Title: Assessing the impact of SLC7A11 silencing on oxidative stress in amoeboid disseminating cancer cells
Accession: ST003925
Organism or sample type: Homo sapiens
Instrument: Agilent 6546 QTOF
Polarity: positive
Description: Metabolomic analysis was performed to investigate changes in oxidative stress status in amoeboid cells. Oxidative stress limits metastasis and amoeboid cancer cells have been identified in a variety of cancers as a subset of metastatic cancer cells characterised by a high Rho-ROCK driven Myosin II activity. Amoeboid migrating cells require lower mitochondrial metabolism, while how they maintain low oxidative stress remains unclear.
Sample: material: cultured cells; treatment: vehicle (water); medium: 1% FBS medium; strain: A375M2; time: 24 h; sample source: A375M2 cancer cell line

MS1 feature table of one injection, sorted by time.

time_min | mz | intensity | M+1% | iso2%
0.13 | 378.296 | 1.4e4 | 32 | -
0.15 | 356.284 | 8.4e3 | - | -
0.18 | 567.366 | 1.9e4 | - | -
0.18 | 821.592 | 9.6e3 | - | -
0.18 | 406.328 | 8.6e3 | - | -
0.18 | 686.436 | 6.5e3 | - | -
0.20 | 237.220 | 6.5e3 | - | -
0.20 | 441.296 | 5.9e3 | - | -
0.22 | 226.950 | 2.0e4 | - | -
0.22 | 560.468 | 1.2e4 | - | -
0.22 | 525.286 | 1.2e4 | - | -
0.22 | 388.252 | 1.2e4 | - | -
0.22 | 432.278 | 1.0e4 | - | -
0.22 | 564.355 | 9.8e3 | - | -
0.22 | 520.328 | 7.8e3 | - | -
0.23 | 288.920 | 3.6e4 | - | -
0.23 | 437.234 | 1.7e4 | 28 | -
0.23 | 220.933 | 1.6e4 | - | -
0.23 | 134.099 | 1.4e4 | - | -
0.23 | 101.107 | 1.3e4 | - | -
0.23 | 418.878 | 1.1e4 | - | -
0.23 | 104.106 | 1.0e4 | - | -
0.23 | 465.316 | 9.8e3 | - | -
0.23 | 396.258 | 9.5e3 | - | -
0.23 | 554.852 | 7.7e3 | - | -
0.23 | 164.127 | 7.5e3 | - | -
0.23 | 475.323 | 7.3e3 | - | -
0.23 | 486.865 | 6.9e3 | - | -
0.23 | 254.185 | 5.5e3 | - | -
0.25 | 453.316 | 2.7e4 | 26 | -
0.25 | 350.890 | 1.6e4 | - | -
0.25 | 271.212 | 1.3e4 | - | -
0.25 | 222.101 | 7.6e3 | - | -
0.25 | 116.088 | 6.9e3 | - | -
0.27 | 282.903 | 1.8e4 | - | -
0.27 | 300.336 | 1.6e4 | 27 | -
0.27 | 396.883 | 9.4e3 | - | -
0.27 | 480.848 | 7.2e3 | - | -
0.27 | 493.014 | 6.6e3 | - | -
0.27 | 266.926 | 6.5e3 | - | -
0.27 | 170.927 | 6.1e3 | - | -
0.28 | 344.873 | 2.7e4 | - | -
0.28 | 140.916 | 2.5e4 | - | -
0.28 | 110.008 | 2.3e4 | - | -
0.28 | 328.896 | 1.3e4 | - | -
0.28 | 355.366 | 1.2e4 | 28 | -
0.28 | 128.019 | 1.2e4 | - | -
0.28 | 474.831 | 1.0e4 | - | -
0.28 | 458.853 | 9.7e3 | - | -
0.28 | 182.962 | 6.7e3 | - | -
0.28 | 406.201 | 6.3e3 | - | -
0.30 | 339.372 | 3.7e4 | 27 | -
0.30 | 143.996 | 1.7e4 | - | -
0.30 | 322.345 | 6.1e3 | 28 | -
0.32 | 140.001 | 1.3e4 | - | -
0.32 | 186.006 | 1.2e4 | - | -
0.33 | 301.283 | 6.9e3 | - | -
0.37 | 174.195 | 1.5e4 | - | -
0.37 | 328.269 | 8.9e3 | - | -
0.37 | 105.953 | 7.6e3 | - | -
0.40 | 103.955 | 1.6e4 | - | -
0.42 | 298.869 | 3.0e4 | - | -
0.42 | 320.851 | 8.2e3 | - | -
0.42 | 174.877 | 7.9e3 | - | -
0.42 | 252.864 | 7.2e3 | - | -
0.43 | 126.936 | 1.4e4 | - | -
0.43 | 282.891 | 9.9e3 | - | -
0.43 | 255.943 | 7.7e3 | - | -
0.43 | 304.886 | 6.5e3 | - | -
0.45 | 117.930 | 1.4e4 | - | -
0.45 | 258.881 | 6.3e3 | - | -
0.45 | 233.890 | 5.6e3 | - | -
0.47 | 450.808 | 1.0e4 | - | -
0.47 | 226.896 | 6.8e3 | - | -
0.47 | 456.825 | 5.7e3 | - | -
0.48 | 236.899 | 3.7e4 | - | -
0.48 | 436.821 | 8.5e3 | - | -
0.48 | 218.889 | 8.4e3 | - | -
0.48 | 626.769 | 7.1e3 | - | -
0.50 | 428.827 | 2.2e4 | - | -
0.50 | 118.947 | 8.2e3 | - | -
0.52 | 434.842 | 1.1e4 | - | -
0.55 | 510.824 | 6.4e3 | - | -
0.55 | 804.711 | 6.4e3 | - | -
0.55 | 750.791 | 6.4e3 | - | -
0.57 | 628.746 | 5.5e3 | - | -
0.58 | 612.782 | 1.2e4 | - | -
0.58 | 314.878 | 1.1e4 | - | -
0.58 | 790.722 | 6.3e3 | - | -
0.58 | 396.889 | 6.0e3 | - | -
0.60 | 302.891 | 1.6e4 | - | -
0.60 | 207.923 | 1.4e4 | - | -
0.60 | 259.965 | 6.1e3 | - | -
0.60 | 986.687 | 6.0e3 | - | -
0.62 | 414.839 | 3.6e4 | - | -
0.62 | 420.855 | 1.5e4 | - | -
0.62 | 198.917 | 1.3e4 | - | -
0.62 | 964.707 | 7.7e3 | - | -
0.63 | 596.816 | 1.2e4 | - | -
0.63 | 228.923 | 1.1e4 | - | -
0.63 | 788.744 | 1.0e4 | - | -
0.63 | 402.858 | 7.6e3 | - | -
0.63 | 306.889 | 6.2e3 | - | -
0.63 | 288.910 | 6.0e3 | - | -
0.63 | 502.820 | 5.7e3 | - | -
0.65 | 590.802 | 3.4e4 | 7 | -
0.65 | 396.828 | 9.6e3 | - | -
0.65 | 772.778 | 8.8e3 | - | -
0.65 | 950.716 | 7.1e3 | - | -
0.65 | 594.826 | 6.7e3 | - | -
0.65 | 576.814 | 5.8e3 | - | -
0.67 | 105.953 | 7.6e3 | - | -
0.67 | 774.754 | 6.5e3 | - | -
0.67 | 199.934 | 5.5e3 | - | -
0.68 | 124.086 | 2.1e4 | - | -
0.68 | 483.846 | 6.7e3 | - | -
0.68 | 395.864 | 6.1e3 | - | -
0.70 | 752.776 | 1.6e4 | - | -
0.70 | 287.916 | 6.3e3 | - | -
0.72 | 766.765 | 2.2e4 | - | -
0.72 | 750.797 | 2.1e4 | - | -
0.72 | 103.955 | 1.7e4 | - | -
0.72 | 928.736 | 9.9e3 | - | -
0.72 | 340.870 | 9.5e3 | - | -
0.72 | 466.327 | 7.6e3 | 27 | -
0.72 | 928.750 | 7.0e3 | - | -
0.72 | 1300.665 | 6.1e3 | - | -
0.72 | 1316.631 | 5.7e3 | - | -
0.72 | 1126.678 | 5.5e3 | - | -
0.73 | 374.903 | 3.6e4 | - | -
0.73 | 358.881 | 2.0e4 | - | -
0.73 | 295.904 | 6.0e3 | - | -
0.75 | 531.405 | 1.7e4 | - | -
0.75 | 1104.702 | 6.2e3 | - | -
0.77 | 574.835 | 3.1e4 | 8 | -
0.77 | 942.728 | 1.4e4 | - | -
0.77 | 948.741 | 8.5e3 | - | -
0.78 | 176.979 | 2.5e4 | - | -
0.78 | 926.760 | 1.5e4 | 14 | -
0.78 | 918.769 | 9.8e3 | - | -
0.78 | 1302.645 | 5.6e3 | - | -
0.80 | 728.817 | 3.0e4 | - | -
0.80 | 1080.743 | 2.0e4 | 8 | 12
0.80 | 904.780 | 1.9e4 | - | -
0.80 | 126.054 | 1.3e4 | - | -
0.80 | 405.845 | 1.2e4 | - | -
0.82 | 528.896 | 9.1e3 | - | -
0.82 | 948.754 | 8.1e3 | - | -
0.83 | 1094.730 | 7.5e3 | - | -
0.85 | 581.808 | 1.5e4 | - | -
0.85 | 1102.721 | 1.3e4 | - | -
0.85 | 1118.691 | 1.1e4 | - | -
0.85 | 1278.687 | 7.2e3 | - | -
0.87 | 550.872 | 2.2e4 | - | -
0.87 | 742.806 | 1.7e4 | - | -
0.87 | 726.838 | 1.3e4 | 13 | -
0.87 | 902.799 | 8.8e3 | - | -
0.87 | 1124.702 | 5.8e3 | - | -
0.87 | 114.091 | 5.5e3 | - | -
0.88 | 1140.669 | 7.0e3 | - | -
0.88 | 1294.653 | 7.0e3 | - | -
0.92 | 940.748 | 1.1e4 | 17 | -
0.93 | 352.947 | 6.1e3 | - | -
0.98 | 748.820 | 1.2e4 | - | -
0.98 | 1116.709 | 8.8e3 | - | -
1.00 | 100.075 | 1.4e4 | - | -
1.00 | 924.783 | 9.0e3 | - | -
1.00 | 1100.744 | 7.4e3 | - | -
1.02 | 372.870 | 2.1e4 | - | -
1.02 | 572.858 | 1.5e4 | - | -
1.02 | 956.716 | 6.8e3 | - | -
1.03 | 770.801 | 5.9e3 | - | -
1.08 | 375.904 | 8.3e3 | - | -
1.08 | 1078.763 | 7.2e3 | - | -
1.08 | 1292.672 | 5.6e3 | - | -
1.10 | 490.840 | 6.0e3 | - | -
1.10 | 574.853 | 5.5e3 | - | -
1.13 | 922.005 | 2.3e4 | - | -
1.13 | 396.895 | 1.8e4 | - | -
1.13 | 356.891 | 8.1e3 | - | -
1.13 | 508.000 | 7.0e3 | - | -
1.13 | 394.872 | 6.7e3 | - | -
1.17 | 419.085 | 6.9e3 | - | -
1.17 | 427.826 | 5.9e3 | - | -
1.18 | 923.008 | 6.5e3 | - | -
1.20 | 588.824 | 2.5e4 | - | -
1.20 | 136.930 | 8.8e3 | - | -
1.22 | 764.786 | 1.6e4 | 11 | -
1.22 | 214.926 | 1.4e4 | - | -
1.22 | 159.963 | 5.7e3 | - | -
1.25 | 594.838 | 8.2e3 | - | -
1.25 | 962.730 | 7.3e3 | - | -
1.27 | 780.753 | 8.4e3 | - | -
1.30 | 418.877 | 9.3e3 | - | -
1.30 | 136.061 | 9.0e3 | - | -
1.32 | 786.768 | 1.0e4 | - | -
1.37 | 788.744 | 6.4e3 | - | -
1.42 | 220.934 | 3.7e4 | - | -
1.47 | 808.748 | 6.3e3 | - | -
1.47 | 978.697 | 6.1e3 | - | -
1.47 | 218.949 | 5.9e3 | - | -
1.48 | 802.732 | 6.3e3 | - | -
1.55 | 940.751 | 5.5e3 | - | -
1.62 | 610.806 | 1.3e4 | - | -
1.63 | 604.790 | 1.4e4 | - | -
1.63 | 201.101 | 1.1e4 | - | -
1.65 | 200.928 | 2.4e4 | - | -
1.70 | 394.851 | 7.8e3 | - | -
1.73 | 218.949 | 6.5e3 | - | -
1.82 | 374.915 | 1.2e4 | - | -
1.83 | 802.732 | 6.4e3 | - | -
1.88 | 780.752 | 6.1e3 | - | -
1.92 | 212.879 | 1.3e4 | - | -
1.93 | 230.889 | 1.9e4 | - | -
1.93 | 214.927 | 1.8e4 | - | -
1.95 | 271.916 | 7.7e3 | - | -
1.98 | 406.852 | 1.4e4 | - | -
2.05 | 218.948 | 5.9e3 | - | -
2.07 | 396.884 | 9.9e3 | - | -
2.08 | 414.852 | 5.5e3 | - | -
2.12 | 444.799 | 9.0e3 | - | -
2.12 | 550.870 | 6.3e3 | - | -
2.17 | 109.943 | 1.6e4 | - | -
2.17 | 410.817 | 8.3e3 | - | -
2.18 | 314.878 | 8.0e3 | - | -
2.20 | 242.916 | 1.0e4 | - | -
2.20 | 632.787 | 8.0e3 | - | -
2.22 | 202.924 | 1.7e4 | - | -
2.22 | 450.810 | 9.7e3 | - | -
2.22 | 118.927 | 8.2e3 | - | -
2.25 | 440.860 | 6.0e3 | - | -
2.25 | 766.766 | 5.7e3 | - | -
2.33 | 456.825 | 8.9e3 | - | -
2.33 | 396.897 | 8.7e3 | - | -
2.35 | 296.916 | 9.7e3 | - | -
2.35 | 224.885 | 5.7e3 | - | -
2.37 | 218.889 | 1.1e4 | - | -
2.38 | 117.931 | 1.2e4 | - | -
2.38 | 626.771 | 8.6e3 | - | -
2.38 | 648.754 | 5.8e3 | - | -
2.38 | 252.872 | 5.6e3 | - | -
2.45 | 233.890 | 7.7e3 | - | -
2.47 | 196.916 | 1.4e4 | - | -
2.48 | 418.875 | 7.5e3 | - | -
2.48 | 226.896 | 7.0e3 | - | -
2.50 | 214.927 | 1.9e4 | - | -
2.50 | 396.885 | 8.5e3 | - | -
2.52 | 152.907 | 5.6e3 | - | -
2.53 | 612.782 | 6.1e3 | - | -
2.55 | 380.867 | 7.4e3 | - | -
2.57 | 278.905 | 2.0e4 | 19 | -
2.57 | 302.891 | 1.8e4 | - | -
2.58 | 116.941 | 3.0e4 | - | -
2.58 | 434.844 | 2.0e4 | - | -
2.58 | 298.869 | 1.4e4 | - | -
2.58 | 126.936 | 9.3e3 | - | -
2.58 | 456.826 | 8.6e3 | - | -
2.62 | 258.881 | 8.0e3 | - | -
2.62 | 510.825 | 7.9e3 | - | -
2.62 | 236.909 | 5.6e3 | - | -
2.67 | 428.828 | 3.1e4 | - | -
2.68 | 304.886 | 8.0e3 | - | -
2.70 | 356.890 | 6.1e3 | - | -
2.72 | 218.910 | 8.2e3 | - | -
2.72 | 197.923 | 7.3e3 | - | -
2.72 | 375.905 | 6.5e3 | - | -
2.73 | 396.873 | 2.0e4 | 34 | -
2.73 | 118.947 | 1.2e4 | - | -
2.73 | 217.913 | 8.6e3 | 40 | -
2.73 | 208.908 | 8.2e3 | - | -
2.73 | 216.950 | 7.9e3 | - | -
2.73 | 418.855 | 6.4e3 | 42 | 59
2.73 | 221.955 | 6.4e3 | - | -
2.73 | 316.880 | 6.1e3 | - | -
2.75 | 100.963 | 2.3e4 | - | -
2.75 | 120.953 | 1.3e4 | 14 | -
2.75 | 220.921 | 9.7e3 | - | -
2.75 | 189.935 | 9.0e3 | - | -
2.75 | 244.945 | 7.8e3 | - | -
2.75 | 297.906 | 6.7e3 | 34 | -
2.75 | 104.940 | 6.7e3 | - | -
2.75 | 160.932 | 5.9e3 | - | -
2.75 | 309.391 | 5.8e3 | - | -
2.77 | 131.472 | 8.9e3 | - | -
2.77 | 308.891 | 8.6e3 | - | -
2.77 | 464.847 | 7.9e3 | 46 | -
2.77 | 309.889 | 7.8e3 | 63 | -
2.77 | 147.168 | 7.7e3 | - | -
2.77 | 162.919 | 7.2e3 | - | -
2.77 | 418.842 | 6.2e3 | - | -
2.78 | 220.909 | 1.8e4 | - | -
2.78 | 209.925 | 1.7e4 | - | -
2.78 | 111.459 | 1.7e4 | - | -
2.78 | 288.897 | 8.2e3 | - | -
2.78 | 201.918 | 6.5e3 | - | -
2.80 | 268.912 | 3.0e4 | - | -
2.80 | 266.926 | 1.8e4 | - | -
2.80 | 111.957 | 1.7e4 | - | -
2.80 | 101.953 | 1.4e4 | - | -
2.80 | 200.920 | 1.2e4 | - | -
2.80 | 145.945 | 8.0e3 | - | -
2.80 | 336.891 | 6.1e3 | - | -
2.80 | 343.876 | 5.7e3 | 55 | -
2.82 | 144.946 | 1.9e4 | - | -
2.82 | 210.922 | 1.1e4 | 39 | -
2.82 | 241.964 | 1.1e4 | - | -
2.82 | 210.425 | 8.5e3 | - | -
2.82 | 308.942 | 8.1e3 | - | -
2.82 | 143.969 | 7.3e3 | - | -
2.82 | 124.961 | 7.2e3 | - | -
2.82 | 309.938 | 7.1e3 | - | -
2.82 | 221.908 | 6.7e3 | - | -
2.82 | 178.932 | 6.1e3 | - | -
2.82 | 118.974 | 6.0e3 | - | -
2.82 | 278.901 | 5.8e3 | - | -
2.83 | 334.890 | 1.1e4 | - | -
2.83 | 115.956 | 6.7e3 | - | -
2.83 | 238.919 | 6.4e3 | - | -
2.83 | 336.897 | 5.8e3 | - | -
2.83 | 342.878 | 5.6e3 | - | -
2.83 | 102.961 | 5.5e3 | - | -
2.85 | 138.972 | 2.8e4 | - | -
2.85 | 267.915 | 2.7e4 | - | -
2.85 | 307.941 | 2.1e4 | - | -
2.85 | 243.911 | 1.2e4 | - | -
2.85 | 222.941 | 8.7e3 | - | -
2.85 | 145.446 | 8.2e3 | - | -
2.85 | 119.964 | 7.7e3 | - | -
2.85 | 244.910 | 7.5e3 | 37 | -
2.85 | 102.951 | 7.4e3 | - | -
2.85 | 450.867 | 7.2e3 | - | -
2.85 | 244.412 | 6.8e3 | - | -
2.85 | 258.918 | 6.8e3 | - | -
2.85 | 269.913 | 6.4e3 | - | -
2.85 | 350.867 | 5.5e3 | - | -
2.87 | 286.913 | 2.5e4 | - | -
2.87 | 111.009 | 2.2e4 | 14 | -
2.87 | 112.006 | 2.2e4 | - | -
2.87 | 130.948 | 1.3e4 | - | -
2.87 | 140.970 | 1.1e4 | - | -
2.87 | 268.947 | 7.0e3 | - | -
2.87 | 335.889 | 6.8e3 | - | -
2.87 | 222.906 | 6.8e3 | - | -
2.87 | 103.943 | 6.5e3 | - | -
2.87 | 139.973 | 6.3e3 | - | -
2.87 | 190.899 | 6.1e3 | - | -
2.87 | 267.927 | 5.6e3 | - | -
2.87 | 152.934 | 5.5e3 | - | -
2.88 | 282.892 | 2.3e4 | - | -
2.88 | 109.962 | 1.3e4 | - | -
2.88 | 448.868 | 7.4e3 | - | -
2.88 | 224.939 | 6.1e3 | - | -
2.90 | 334.901 | 6.3e3 | - | -
2.92 | 288.910 | 8.9e3 | - | -
2.92 | 356.884 | 6.6e3 | - | -
2.93 | 126.127 | 1.8e4 | - | -
2.93 | 310.890 | 9.1e3 | - | -
2.93 | 160.180 | 6.8e3 | - | -
2.93 | 143.154 | 6.6e3 | - | -
2.93 | 356.907 | 6.0e3 | - | -
2.95 | 272.943 | 2.1e4 | 15 | 19
2.95 | 164.920 | 1.5e4 | - | -
2.95 | 332.872 | 1.3e4 | - | -
2.95 | 408.917 | 1.3e4 | - | -
2.95 | 340.931 | 1.0e4 | - | -
2.95 | 582.271 | 9.2e3 | - | -
2.95 | 263.145 | 9.1e3 | - | -
2.95 | 204.956 | 9.0e3 | - | -
2.95 | 468.847 | 9.0e3 | - | -
2.95 | 288.919 | 8.4e3 | - | -
2.95 | 680.866 | 8.4e3 | - | -
2.95 | 544.891 | 7.8e3 | - | -
2.95 | 400.860 | 7.4e3 | - | -
2.95 | 476.905 | 5.9e3 | - | -
2.97 | 600.281 | 1.3e4 | 28 | -
2.97 | 332.884 | 1.0e4 | - | -
2.97 | 748.853 | 9.3e3 | - | -
2.97 | 876.775 | 7.7e3 | - | -
2.97 | 604.821 | 7.7e3 | - | -
2.97 | 816.840 | 7.3e3 | - | -
2.97 | 808.786 | 7.3e3 | - | -
2.97 | 162.950 | 7.1e3 | - | -
2.97 | 224.906 | 7.0e3 | - | -
2.97 | 612.879 | 6.8e3 | - | -
2.97 | 672.811 | 6.7e3 | - | -
2.97 | 536.835 | 6.3e3 | - | -
2.97 | 884.829 | 6.3e3 | - | -
2.98 | 354.867 | 3.5e4 | - | -
2.98 | 264.898 | 2.9e4 | - | -
2.98 | 490.841 | 2.9e4 | - | -
2.98 | 702.860 | 2.9e4 | 14 | -
2.98 | 242.924 | 2.8e4 | - | -
2.98 | 362.925 | 2.8e4 | - | -
2.98 | 770.848 | 2.7e4 | 16 | -
2.98 | 838.835 | 2.7e4 | - | -
2.98 | 422.854 | 2.6e4 | - | -
2.98 | 566.886 | 2.6e4 | - | -
2.98 | 498.899 | 2.4e4 | - | -
2.98 | 158.963 | 2.2e4 | - | -
2.98 | 634.873 | 2.2e4 | - | -
